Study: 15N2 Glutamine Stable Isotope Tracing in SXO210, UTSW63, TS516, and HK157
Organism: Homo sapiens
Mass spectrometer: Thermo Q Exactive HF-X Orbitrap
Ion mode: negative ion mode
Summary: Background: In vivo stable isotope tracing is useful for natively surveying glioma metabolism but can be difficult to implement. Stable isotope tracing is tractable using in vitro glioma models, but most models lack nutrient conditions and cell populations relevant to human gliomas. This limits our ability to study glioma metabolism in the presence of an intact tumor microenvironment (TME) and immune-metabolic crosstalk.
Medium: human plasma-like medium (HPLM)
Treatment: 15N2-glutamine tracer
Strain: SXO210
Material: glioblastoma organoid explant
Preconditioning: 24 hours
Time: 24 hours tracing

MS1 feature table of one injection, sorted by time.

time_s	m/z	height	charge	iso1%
65	283.281	4.8e5	-	-
67	367.358	9.7e5	-	-
67	516.029	9.6e5	-	-
67	368.317	9.2e5	-	-
67	365.342	9.1e5	-	-
67	162.982	9.0e5	-	-
67	337.311	8.8e5	-	-
67	226.181	8.0e5	-	-
67	445.369	7.8e5	-	-
67	311.974	7.5e5	-	-
67	218.986	6.6e5	-	-
67	132.868	6.5e5	-	-
67	125.900	6.3e5	-	-
67	357.280	5.9e5	-	-
67	214.145	5.9e5	-	-
67	435.957	5.4e5	-	-
67	335.295	5.3e5	-	-
67	459.327	5.0e5	-	-
67	372.275	4.9e5	-	-
67	340.285	4.9e5	-	-
67	364.286	4.9e5	-	-
67	255.175	4.6e5	-	-
67	70.818	4.3e5	-	-
67	233.154	4.3e5	-	-
67	536.504	4.2e5	-	-
67	147.946	4.1e5	-	-
67	296.259	4.1e5	-	-
67	562.520	4.0e5	-	-
67	254.249	4.0e5	-	-
67	461.364	4.0e5	-	-
67	99.008	4.0e5	-	-
67	499.364	3.8e5	-	-
67	292.228	3.2e5	-	-
67	412.343	3.1e5	-	-
68	211.134	7.8e5	-	-
68	771.518	7.3e5	-	-
68	769.503	5.9e5	-	-
68	285.222	5.7e5	-	-
68	326.270	5.5e5	-	-
68	184.984	5.4e5	-	-
68	291.200	5.3e5	-	-
68	319.264	5.3e5	-	-
68	209.085	4.3e5	-	-
68	376.216	4.2e5	-	-
68	323.168	4.2e5	-	-
68	94.996	3.5e5	-	-
68	818.507	3.4e5	-	-
68	648.009	2.9e5	-	-
68	337.206	2.1e5	-	-
69	819.519	1.0e6	-	-
69	294.243	1.0e6	1	22
69	91.022	1.0e6	-	-
69	870.587	9.8e5	-	-
69	795.518	9.5e5	-	-
69	109.942	8.9e5	-	-
69	277.184	8.6e5	-	-
69	303.134	7.7e5	-	-
69	249.153	7.2e5	-	-
69	149.009	7.0e5	-	-
69	70.817	6.9e5	-	-
69	280.264	6.7e5	-	-
69	195.139	6.1e5	-	-
69	821.534	5.7e5	-	-
69	162.893	4.9e5	-	-
69	793.502	4.7e5	-	-
69	307.195	4.5e5	-	-
69	212.075	4.4e5	-	-
69	548.318	4.2e5	-	-
69	321.243	4.1e5	-	-
69	351.221	4.1e5	-	-
69	319.227	3.9e5	-	-
69	727.548	3.8e5	-	-
69	780.555	3.8e5	-	-
69	395.389	3.4e5	-	-
69	760.528	3.4e5	-	-
69	75.809	3.2e5	-	-
69	70.314	3.2e5	-	-
69	224.028	3.0e5	-	-
69	117.929	2.6e5	-	-
69	355.195	2.5e5	-	-
69	295.137	2.3e5	-	-
69	300.491	2.2e5	-	-
69	77.868	2.1e5	-	-
70	846.587	9.5e5	-	-
70	164.061	9.1e5	-	-
70	818.557	8.5e5	-	-
70	794.572	8.4e5	-	-
70	346.033	8.1e5	-	-
70	759.574	6.3e5	-	-
70	797.534	5.7e5	-	-
70	239.202	5.4e5	-	-
70	212.979	5.1e5	-	-
70	138.941	5.1e5	-	-
70	721.482	4.9e5	-	-
70	166.040	4.9e5	-	-
70	318.158	4.8e5	-	-
70	498.321	4.5e5	-	-
70	315.254	3.8e5	-	-
70	159.894	3.7e5	-	-
70	789.527	3.6e5	-	-
70	70.313	3.5e5	-	-
70	852.612	3.2e5	-	-
70	697.482	2.9e5	-	-
70	242.985	2.9e5	-	-
70	300.490	2.9e5	-	-
71	249.186	1.0e6	-	-
71	302.220	8.0e5	-	-
71	792.555	7.6e5	1	54
71	295.264	6.0e5	-	-
71	278.220	5.9e5	-	-
71	293.212	5.4e5	-	-
71	868.571	4.8e5	-	-
71	237.080	4.3e5	-	-
71	295.228	4.2e5	-	-
71	854.592	3.8e5	-	-
71	313.175	3.2e5	-	-
71	83.507	2.8e5	-	-
71	279.320	2.8e5	-	-
71	83.172	2.7e5	-	-
71	747.499	2.6e5	-	-
71	112.052	2.5e5	-	-
71	83.619	2.2e5	-	-
71	733.499	1.9e5	-	-
72	844.608	1.0e6	1	53
72	794.550	9.4e5	-	-
72	239.129	6.9e5	-	-
72	309.170	5.6e5	-	-
72	737.533	4.8e5	-	-
72	255.251	4.2e5	-	-
73	762.508	1.0e6	1	50
73	419.257	8.5e5	-	-
73	788.524	7.0e5	-	-
73	792.538	6.8e5	1	53
73	845.574	5.5e5	-	-
73	817.503	5.3e5	-	-
73	728.524	5.1e5	-	-
73	847.590	4.4e5	-	-
73	160.892	3.9e5	-	-
73	723.497	3.7e5	-	-
73	308.223	3.3e5	-	-
73	730.540	3.0e5	-	-
73	749.513	2.7e5	-	-
73	193.087	2.4e5	-	-
73	321.210	2.1e5	-	-
74	848.603	8.8e5	1	62
74	700.501	8.1e5	-	-
74	673.481	7.9e5	-	-
74	460.763	7.7e5	-	-
74	844.570	6.3e5	-	-
74	83.395	6.3e5	-	-
74	791.542	6.2e5	-	-
74	871.590	5.8e5	-	-
74	791.564	5.5e5	-	-
74	422.230	5.2e5	-	-
74	267.196	5.2e5	-	-
74	732.495	4.1e5	-	-
74	671.465	4.1e5	-	-
74	353.215	3.4e5	-	-
74	145.050	3.3e5	-	-
74	867.596	3.1e5	-	-
76	736.528	1.0e6	-	-
76	846.623	9.9e5	1	61
76	781.595	8.1e5	-	-
76	269.139	6.7e5	-	-
76	819.560	6.2e5	-	-
76	820.523	5.9e5	-	-
76	138.944	3.8e5	-	-
76	78.959	3.6e5	-	-
76	277.144	3.6e5	-	-
76	327.191	3.0e5	-	-
76	745.502	2.3e5	-	-
76	149.061	2.1e5	-	-
77	726.545	9.3e5	-	-
77	739.511	6.9e5	-	-
77	72.993	4.8e5	-	-
77	141.937	4.0e5	-	-
77	207.139	3.4e5	-	-
77	841.502	3.3e5	-	-
77	317.249	3.1e5	-	-
77	802.576	3.0e5	-	-
77	865.503	2.8e5	-	-
77	822.538	2.7e5	-	-
77	300.938	2.5e5	-	-
77	344.135	2.5e5	-	-
77	127.076	1.8e5	-	-
78	241.181	9.3e5	-	-
78	745.559	9.0e5	-	-
78	740.524	8.7e5	-	-
78	717.527	8.5e5	-	-
78	743.543	7.7e5	-	-
78	98.025	7.5e5	-	-
78	793.579	6.4e5	-	-
78	700.528	5.2e5	-	-
78	795.575	4.7e5	-	-
78	796.522	4.5e5	-	-
78	804.576	4.1e5	-	-
78	674.485	4.1e5	-	-
78	669.458	3.7e5	-	-
78	818.506	3.4e5	-	-
78	165.023	3.0e5	-	-
